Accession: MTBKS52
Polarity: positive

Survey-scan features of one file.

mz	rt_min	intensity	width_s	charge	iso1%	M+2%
509.002	1.03	2.3e1	6	-	-	-
476.130	1.04	4.5e1	5	-	-	-
738.083	1.04	3.0e1	5	-	-	-
219.021	1.04	2.4e1	3	-	-	-
145.053	1.05	2.0e1	3	-	-	-
490.158	1.06	5.4e1	5	-	-	-
396.010	1.06	4.8e1	10	-	-	-
305.999	1.06	2.3e1	6	-	-	-
325.101	1.06	1.5e1	4	-	-	-
157.012	1.07	1.7e1	3	-	-	-
219.023	1.07	1.9e1	6	-	-	-
157.018	1.10	2.0e1	7	-	-	-
145.049	1.10	1.6e1	7	-	-	-
230.984	1.11	2.3e1	3	-	-	-
494.991	1.12	3.6e1	4	-	-	-
277.958	1.13	5.1e1	6	-	-	-
264.019	1.13	2.0e1	4	-	-	-
489.155	1.14	2.0e1	3	-	-	-
631.107	1.14	1.4e1	3	-	-	-
543.094	1.15	3.9e1	4	-	-	-
305.983	1.15	1.7e1	6	-	-	-
494.986	1.17	2.2e1	6	-	-	-
230.990	1.18	1.8e1	3	-	-	-
157.014	1.23	2.0e1	5	-	-	-
113.969	1.23	2.0e1	6	-	-	-
490.158	1.23	1.5e1	4	-	-	-
275.987	1.25	3.0e1	5	-	-	-
396.011	1.26	3.5e1	5	-	-	-
494.993	1.26	2.2e1	4	-	-	-
134.050	1.27	2.0e1	7	-	-	-
544.024	1.28	1.6e1	6	-	-	-
277.098	1.29	8.2e1	3	-	-	-
277.093	1.29	7.3e1	5	-	-	-
514.093	1.29	6.3e1	3	-	-	-
275.980	1.29	3.5e1	4	-	-	-
152.059	1.31	7.6e1	4	-	-	-
460.171	1.31	5.8e1	4	-	-	-
147.079	1.32	2.8e1	7	-	-	-
101.029	1.32	2.4e1	2	-	-	-
401.986	1.32	1.5e1	5	-	-	-
217.127	1.33	8.7e1	2	-	-	-
136.064	1.33	8.1e1	3	-	-	-
189.039	1.33	2.0e1	3	-	-	-
134.046	1.34	1.7e1	12	-	-	-
141.962	1.34	2.7e1	18	-	-	-
589.023	1.34	2.0e1	4	-	-	-
111.015	1.36	1.9e1	4	-	-	-
215.007	1.36	1.8e1	5	-	-	-
139.005	1.37	6.2e1	6	-	-	-
230.979	1.37	3.3e1	6	-	-	-
111.011	1.37	2.0e1	8	-	-	-
263.007	1.38	3.8e1	4	-	-	-
113.971	1.38	1.4e1	3	-	-	-
268.950	1.39	2.5e1	5	-	-	-
127.039	1.39	1.8e1	4	-	-	-
269.965	1.40	2.7e1	3	-	-	-
408.988	1.40	1.8e1	4	-	-	-
401.933	1.41	2.9e1	3	-	-	-
157.016	1.42	3.9e1	7	-	-	-
104.058	1.43	5.0e1	6	-	-	-
191.019	1.43	2.0e1	6	-	-	-
182.078	1.43	1.8e1	4	-	-	-
433.937	1.43	1.4e1	4	-	-	-
348.057	1.44	7.7e1	5	-	-	-
419.941	1.45	6.1e1	6	-	-	-
118.089	1.46	1.6e1	4	-	-	-
127.042	1.46	1.4e1	7	-	-	-
405.962	1.48	6.8e1	4	-	-	-
185.003	1.48	3.6e1	5	-	-	-
118.092	1.48	2.1e1	5	-	-	-
450.951	1.49	8.0e1	3	1	30	-
143.035	1.49	7.5e1	4	1	14	-
222.056	1.49	7.3e1	4	1	11	-
589.037	1.49	2.2e1	9	-	-	-
347.948	1.49	2.0e1	5	-	-	-
383.045	1.49	1.4e1	5	-	-	-
227.013	1.50	8.3e1	4	-	-	-
141.021	1.50	8.2e1	5	-	-	-
247.120	1.50	4.9e1	5	-	-	-
123.008	1.50	1.5e1	5	-	-	-
148.064	1.51	3.8e1	8	-	-	-
433.935	1.51	1.6e1	4	-	-	-
111.012	1.51	8.2e1	5	-	-	-
157.014	1.51	7.1e1	4	-	-	-
394.970	1.51	5.7e1	4	-	-	-
189.119	1.51	4.5e1	3	-	-	-
148.060	1.51	3.5e1	6	-	-	-
435.964	1.51	1.8e1	4	-	-	-
230.987	1.52	8.7e1	3	-	-	-
406.124	1.52	4.5e1	3	-	-	-
215.014	1.52	4.5e1	3	-	-	-
175.023	1.53	4.4e1	8	-	-	-
338.072	1.54	8.9e1	3	-	-	-
568.097	1.54	3.7e1	4	-	-	-
287.962	1.54	3.2e1	4	-	-	-
104.114	1.55	3.5e1	15	-	-	-
188.089	1.55	1.8e1	9	-	-	-
229.148	1.56	6.6e1	5	-	-	-
346.104	1.59	1.8e1	5	-	-	-
228.971	1.62	3.0e1	4	-	-	-
130.052	1.62	6.1e1	12	-	-	-
128.956	1.62	1.9e1	6	-	-	-
124.050	1.62	1.7e1	3	-	-	-
143.035	1.62	1.4e1	7	-	-	-
256.123	1.63	4.2e1	4	-	-	-
228.962	1.63	4.0e1	3	-	-	-
130.971	1.66	2.9e1	14	-	-	-
170.083	1.67	2.1e1	6	-	-	-
128.955	1.69	3.0e1	11	-	-	-
143.966	1.71	1.9e1	4	-	-	-
139.002	1.77	1.4e1	5	-	-	-
141.963	1.78	5.7e1	16	-	-	-
524.168	1.78	1.7e1	3	-	-	-
121.069	1.79	2.8e1	9	-	-	-
148.062	1.79	2.0e1	4	-	-	-
645.117	1.81	6.0e1	3	-	-	-
696.034	1.81	5.7e1	3	-	-	-
337.081	1.81	2.2e1	4	-	-	-
139.010	1.81	1.4e1	6	-	-	-
515.089	1.82	2.6e1	3	-	-	-
130.969	1.82	2.4e1	6	-	-	-
278.559	1.82	1.5e1	4	-	-	-
673.122	1.83	2.2e1	4	-	-	-
816.213	1.83	3.1e1	3	-	-	-
169.016	1.84	2.7e1	3	-	-	-
229.150	1.85	8.5e1	8	-	-	-
113.040	1.85	7.9e1	4	-	-	-
148.055	1.86	2.3e1	3	-	-	-
166.061	1.87	6.8e1	9	-	-	-
205.030	1.87	3.7e1	6	-	-	-
275.012	1.87	2.8e1	6	-	-	-
666.012	1.88	4.8e1	4	-	-	-
538.092	1.88	4.5e1	7	-	-	-
270.154	1.88	2.5e1	3	-	-	-
159.034	1.88	1.4e1	3	-	-	-
355.055	1.89	6.8e1	4	-	-	-
119.052	1.89	5.2e1	5	-	-	-
219.129	1.89	5.0e1	4	-	-	-
259.033	1.89	2.0e1	4	-	-	-
486.072	1.89	1.8e1	3	-	-	-
145.015	1.89	1.7e1	6	-	-	-
535.152	1.89	1.7e1	3	-	-	-
308.073	1.89	8.5e1	5	-	-	-
152.058	1.89	8.1e1	3	-	-	-
298.553	1.89	2.4e1	5	-	-	-
247.122	1.91	4.8e1	7	-	-	-
170.043	1.93	4.5e1	4	-	-	-
169.016	1.93	4.4e1	5	-	-	-
169.011	1.94	4.4e1	4	-	-	-
205.037	1.94	3.8e1	4	-	-	-
130.971	1.94	2.7e1	5	-	-	-
158.007	1.94	1.5e1	4	-	-	-
133.107	1.95	5.8e1	4	-	-	-
242.149	1.97	1.4e1	3	-	-	-
121.070	1.98	3.6e1	5	-	-	-
311.110	1.99	2.8e1	5	-	-	-
241.150	2.00	5.4e1	5	-	-	-
237.078	2.00	1.8e1	4	-	-	-
130.015	2.00	1.4e1	4	-	-	-
780.238	2.02	4.3e1	3	-	-	-
130.973	2.02	2.7e1	4	-	-	-
258.135	2.03	3.7e1	4	-	-	-
276.146	2.03	1.4e1	6	-	-	-
193.125	2.04	2.1e1	5	-	-	-
186.076	2.07	2.0e1	3	-	-	-
128.959	2.10	3.2e1	2	-	-	-
290.155	2.10	1.5e1	5	-	-	-
153.021	2.11	3.1e1	4	-	-	-
334.148	2.12	8.0e1	4	-	-	-
171.030	2.12	4.6e1	3	-	-	-
251.100	2.13	1.9e1	3	-	-	-
156.033	2.13	1.6e1	5	-	-	-
141.961	2.16	4.6e1	11	-	-	-
203.133	2.16	3.7e1	3	-	-	-
114.973	2.16	1.5e1	5	-	-	-
111.024	2.16	1.4e1	6	-	-	-
141.964	2.17	4.0e1	6	-	-	-
366.122	2.18	1.9e1	3	-	-	-
570.098	2.19	2.1e1	4	-	-	-
481.080	2.20	5.7e1	4	-	-	-
130.971	2.20	3.9e1	9	-	-	-
128.954	2.21	4.1e1	8	-	-	-
113.969	2.22	5.3e1	29	-	-	-
150.056	2.22	7.2e1	5	-	-	-
574.092	2.23	2.5e1	5	-	-	-
269.105	2.24	3.7e1	3	-	-	-
299.070	2.25	1.4e1	3	-	-	-
203.138	2.27	8.4e1	4	-	-	-
160.076	2.27	5.6e1	4	-	-	-
221.074	2.27	1.4e1	3	-	-	-
351.086	2.27	5.0e1	3	-	-	-
209.048	2.28	2.0e1	3	-	-	-
109.033	2.30	1.8e1	3	-	-	-
140.051	2.31	1.4e1	4	-	-	-
189.120	2.32	6.4e1	3	-	-	-
524.178	2.32	1.4e1	4	-	-	-
286.132	2.33	4.0e1	4	-	-	-
215.136	2.37	4.1e1	5	-	-	-
111.026	2.37	1.8e1	5	-	-	-
271.067	2.38	2.3e1	3	-	-	-
179.046	2.38	3.0e1	3	-	-	-
179.052	2.40	3.4e1	4	-	-	-
158.005	2.40	2.7e1	16	-	-	-
321.083	2.41	6.9e1	3	-	-	-
141.963	2.41	4.5e1	6	-	-	-
121.092	2.42	1.9e1	4	-	-	-
169.049	2.44	4.9e1	4	-	-	-
128.956	2.45	3.8e1	15	-	-	-
130.969	2.47	4.9e1	18	-	-	-
443.143	2.47	2.5e1	4	-	-	-
158.962	2.48	7.0e1	29	-	-	-
130.013	2.48	1.5e1	3	-	-	-
288.178	2.49	3.1e1	2	-	-	-
338.093	2.49	2.6e1	3	-	-	-
116.075	2.50	3.2e1	4	-	-	-
279.097	2.51	4.9e1	3	-	-	-
219.963	2.52	5.4e1	3	-	-	-
103.057	2.55	5.0e1	3	-	-	-
322.198	2.55	4.2e1	4	-	-	-
549.122	2.55	2.5e1	3	-	-	-
107.054	2.55	2.5e1	4	-	-	-
522.210	2.56	1.5e1	3	-	-	-
171.030	2.56	1.4e1	3	-	-	-
137.061	2.59	8.4e1	2	-	-	-
179.067	2.59	6.1e1	2	-	-	-
745.311	2.60	5.9e1	6	-	-	-
130.969	2.60	4.6e1	3	-	-	-
288.182	2.60	2.0e1	3	-	-	-
348.168	2.60	2.3e1	5	-	-	-
111.027	2.60	1.7e1	7	-	-	-
201.125	2.61	1.4e1	5	-	-	-
246.138	2.63	1.8e1	4	-	-	-
215.132	2.63	1.5e1	7	-	-	-
128.953	2.64	3.1e1	8	-	-	-
213.153	2.64	1.8e1	2	-	-	-
203.138	2.65	8.2e1	3	-	-	-
369.984	2.65	6.1e1	4	1	31	-
155.039	2.65	4.4e1	3	-	-	-
195.124	2.66	3.0e1	3	-	-	-
132.108	2.66	1.9e1	4	-	-	-
186.958	2.66	1.9e1	10	-	-	-
128.957	2.66	3.6e1	4	-	-	-
202.106	2.70	4.4e1	4	-	-	-
308.079	2.71	6.3e1	3	-	-	-
173.126	2.73	4.6e1	2	-	-	-
201.122	2.73	3.8e1	2	-	-	-
281.144	2.75	5.3e1	3	-	-	-
130.971	2.75	4.3e1	13	-	-	-
171.030	2.75	2.5e1	3	-	-	-
247.114	2.76	2.3e1	3	-	-	-
404.123	2.77	7.1e1	5	-	-	-
404.133	2.78	6.1e1	3	-	-	-
159.029	2.78	3.0e1	3	-	-	-
243.127	2.79	3.6e1	3	-	-	-
158.964	2.80	7.8e1	13	-	-	-
158.002	2.82	2.9e1	5	-	-	-
346.183	2.82	2.4e1	5	-	-	-
132.105	2.85	4.9e1	4	-	-	-
158.006	2.85	2.7e1	8	-	-	-
215.138	2.85	1.4e1	3	-	-	-
130.010	2.86	1.8e1	6	-	-	-
599.147	2.87	1.4e1	5	-	-	-
186.960	2.88	2.3e1	3	-	-	-
816.353	2.88	2.1e1	2	-	-	-
231.167	2.90	8.7e1	3	-	-	-
363.143	2.90	5.1e1	4	-	-	-
360.194	2.90	4.1e1	4	-	-	-
344.165	2.91	2.1e1	4	-	-	-
342.199	2.92	3.4e1	4	-	-	-
335.100	2.93	7.1e1	4	-	-	-
229.149	2.93	4.2e1	9	-	-	-
135.105	2.93	3.6e1	4	-	-	-
111.024	2.93	2.4e1	21	-	-	-
102.019	2.93	1.4e1	10	-	-	-
158.004	2.94	3.1e1	6	-	-	-
300.184	2.94	1.4e1	3	-	-	-
213.156	2.95	1.9e1	3	-	-	-
417.217	2.95	1.8e1	3	-	-	-
359.214	2.97	3.5e1	5	-	-	-
235.057	2.98	2.3e1	3	-	-	-
102.020	3.01	1.5e1	6	-	-	-
314.086	3.03	3.1e1	3	-	-	-
111.019	3.04	1.9e1	5	-	-	-
114.977	3.04	1.6e1	5	-	-	-
186.957	3.04	2.2e1	7	-	-	-
450.124	3.07	2.1e1	3	-	-	-
326.202	3.10	1.6e1	4	-	-	-
158.004	3.11	3.3e1	7	-	-	-
116.075	3.11	1.9e1	6	-	-	-
111.025	3.12	2.3e1	14	-	-	-
348.161	3.12	1.5e1	4	-	-	-
373.219	3.15	2.4e1	3	-	-	-
158.961	3.16	7.6e1	3	-	-	-
574.184	3.19	2.1e1	3	-	-	-
623.147	3.19	2.0e1	4	-	-	-
206.100	3.20	7.7e1	3	-	-	-
237.083	3.20	2.5e1	2	-	-	-
209.090	3.20	2.2e1	3	-	-	-
192.064	3.20	2.5e1	4	-	-	-
389.091	3.21	1.5e1	2	-	-	-
158.082	3.22	1.8e1	2	-	-	-
267.126	3.24	6.9e1	2	-	-	-
141.960	3.24	3.3e1	6	-	-	-
419.220	3.24	1.6e1	4	-	-	-
115.081	3.26	2.6e1	3	-	-	-
158.005	3.26	3.0e1	7	-	-	-
115.969	3.26	1.5e1	2	-	-	-
265.139	3.27	1.4e1	2	-	-	-
374.214	3.30	4.2e1	4	-	-	-
113.969	3.31	6.4e1	41	-	-	-
195.062	3.31	1.8e1	4	-	-	-
383.079	3.32	3.2e1	2	-	-	-
130.010	3.32	1.4e1	8	-	-	-
111.027	3.33	2.0e1	4	-	-	-
757.158	3.34	8.9e1	3	-	-	-
727.146	3.34	2.8e1	6	-	-	-
141.963	3.35	3.7e1	17	-	-	-
209.152	3.35	2.8e1	2	-	-	-
227.159	3.35	2.7e1	3	-	-	-
222.111	3.35	2.5e1	4	-	-	-
263.137	3.36	4.6e1	3	-	-	-
130.970	3.36	4.6e1	34	-	-	-
730.114	3.36	4.5e1	3	-	-	-
581.114	3.37	4.5e1	4	-	-	-
145.086	3.37	2.0e1	3	-	-	-
114.097	3.38	2.8e1	4	-	-	-
551.884	3.40	5.4e1	3	-	-	-
295.153	3.41	3.0e1	4	-	-	-
341.119	3.41	2.8e1	3	-	-	-
186.958	3.42	2.6e1	6	-	-	-
147.047	3.42	2.1e1	4	-	-	-
128.956	3.43	4.5e1	48	-	-	-
503.174	3.43	2.5e1	4	-	-	-
102.018	3.45	1.5e1	4	-	-	-
693.030	3.47	4.1e1	3	-	-	-
158.962	3.48	8.3e1	4	-	-	-
316.199	3.48	4.7e1	4	-	-	-
377.156	3.48	1.7e1	3	-	-	-
111.990	3.48	1.8e1	3	-	-	-
374.213	3.49	4.2e1	3	-	-	-
177.056	3.50	1.5e1	3	-	-	-
186.953	3.51	2.3e1	5	-	-	-
130.970	3.52	4.9e1	10	-	-	-
158.008	3.53	3.0e1	3	-	-	-
259.100	3.53	1.6e1	4	-	-	-
163.095	3.54	3.5e1	3	-	-	-
236.089	3.54	2.6e1	3	-	-	-
457.090	3.55	6.9e1	5	-	-	-
117.095	3.55	5.8e1	2	-	-	-
127.080	3.55	4.1e1	2	-	-	-
279.129	3.56	7.5e1	3	-	-	-
334.019	3.56	5.7e1	3	-	-	-
595.265	3.56	2.2e1	6	-	-	-
111.023	3.57	2.6e1	15	-	-	-
162.025	3.57	1.4e1	3	-	-	-
727.126	3.58	2.1e1	9	-	-	-
608.568	3.59	6.1e1	3	-	-	-
564.115	3.59	5.4e1	3	-	-	-
583.859	3.59	4.2e1	4	-	-	-
607.562	3.60	7.4e1	3	-	-	-
603.094	3.60	6.7e1	4	-	-	-
680.013	3.60	3.7e1	4	-	-	-
595.084	3.60	1.8e1	4	-	-	-
318.029	3.60	1.8e1	3	-	-	-
597.113	3.61	4.5e1	4	-	-	-
1796.198	3.61	2.7e1	3	-	-	-
338.534	3.61	2.3e1	5	-	-	-
693.027	3.62	6.1e1	5	-	-	-
619.060	3.62	2.8e1	5	-	-	-
481.088	3.62	1.7e1	4	-	-	-
436.154	3.64	3.5e1	12	-	-	-
727.155	3.65	7.9e1	3	-	-	-
468.087	3.65	3.1e1	4	-	-	-
128.956	3.66	4.3e1	9	-	-	-
845.133	3.66	2.6e1	3	-	-	-
450.085	3.67	3.3e1	4	-	-	-
452.147	3.68	6.4e1	2	-	-	-
130.970	3.69	4.4e1	17	-	-	-
158.001	3.69	3.2e1	6	-	-	-
158.006	3.70	3.4e1	18	-	-	-
186.957	3.70	3.2e1	4	-	-	-
616.224	3.70	2.4e1	3	-	-	-
773.155	3.70	8.1e1	3	-	-	-
263.137	3.70	4.0e1	4	-	-	-
317.202	3.70	2.3e1	2	-	-	-
773.168	3.71	7.7e1	5	-	-	-
158.963	3.72	8.1e1	52	-	-	-
743.146	3.72	8.1e1	7	-	-	-
437.172	3.72	6.1e1	3	-	-	-
141.963	3.72	3.7e1	12	-	-	-
186.952	3.72	2.3e1	4	-	-	-
111.988	3.75	1.4e1	8	-	-	-
668.305	3.77	2.4e1	4	-	-	-
451.111	3.77	2.1e1	3	-	-	-
265.149	3.79	8.9e1	4	-	-	-
681.020	3.80	5.3e1	4	-	-	-
634.028	3.80	4.7e1	3	-	-	-
1795.172	3.80	4.3e1	2	-	-	-
1794.146	3.80	2.8e1	2	-	-	-
680.023	3.81	6.3e1	4	-	-	-
